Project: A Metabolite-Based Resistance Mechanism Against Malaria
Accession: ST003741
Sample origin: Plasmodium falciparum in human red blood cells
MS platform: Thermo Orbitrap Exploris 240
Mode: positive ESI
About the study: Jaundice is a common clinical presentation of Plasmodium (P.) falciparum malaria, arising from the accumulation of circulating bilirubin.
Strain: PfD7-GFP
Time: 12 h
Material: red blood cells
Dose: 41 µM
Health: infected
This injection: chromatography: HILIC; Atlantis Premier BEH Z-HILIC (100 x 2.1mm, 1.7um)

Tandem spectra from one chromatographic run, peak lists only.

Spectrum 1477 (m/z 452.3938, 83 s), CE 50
strong (>30%): 53.9790 57.0699 89.0601 198.1336

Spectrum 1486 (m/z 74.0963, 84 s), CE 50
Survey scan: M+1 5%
strong (>30%): 74.0964
medium (5-30%): 46.0651

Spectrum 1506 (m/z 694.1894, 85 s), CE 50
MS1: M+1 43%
strong (>30%): 497.1416 498.1496 557.1628 616.1759
medium (5-30%): 483.1253
weak (<5%): 468.1046 482.1163

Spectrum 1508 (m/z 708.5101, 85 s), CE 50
strong (>30%): 327.0786 383.1402 439.2049 495.2662 551.3300 607.3932
medium (5-30%): 682.7807

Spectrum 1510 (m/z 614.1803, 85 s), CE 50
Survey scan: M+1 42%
strong (>30%): 495.1464 496.1541 555.1672 614.1802
medium (5-30%): 480.1224 481.1316
weak (<5%): 466.1067 494.1351

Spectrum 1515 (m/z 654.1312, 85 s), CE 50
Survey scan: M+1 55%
strong (>30%): 71.0412 500.1370 560.1511 654.1364

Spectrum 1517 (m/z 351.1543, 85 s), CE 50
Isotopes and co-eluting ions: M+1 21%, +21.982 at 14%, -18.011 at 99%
strong (>30%): 72.8279 83.8200 117.4431 154.7981 311.0305

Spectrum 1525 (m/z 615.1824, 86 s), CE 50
strong (>30%): 496.1495 497.1556 556.1706 615.1828
medium (5-30%): 467.1117 481.1238 482.1313 495.1427 498.1494 557.1644
weak (<5%): 480.1219 483.1262 555.1624

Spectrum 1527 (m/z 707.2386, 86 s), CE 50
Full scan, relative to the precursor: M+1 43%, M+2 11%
strong (>30%): 117.4909 195.4160 228.4322 236.3207 323.5606 381.4036 616.1818

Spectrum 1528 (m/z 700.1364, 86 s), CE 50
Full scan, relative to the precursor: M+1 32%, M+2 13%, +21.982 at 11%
strong (>30%): 142.9482 323.7735 498.1452 499.1505 558.1676 602.8115 610.1468

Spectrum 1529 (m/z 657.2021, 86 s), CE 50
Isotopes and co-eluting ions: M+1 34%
strong (>30%): 320.0564 520.6758 557.1536 616.1713

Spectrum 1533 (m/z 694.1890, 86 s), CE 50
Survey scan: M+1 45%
strong (>30%): 497.1439 498.1478 499.1476 500.1557 557.1658 559.1675 616.1746 618.1814
medium (5-30%): 116.0939 149.8616 176.0417 180.2224 216.0477 420.1996 558.1702 578.0950 617.1744
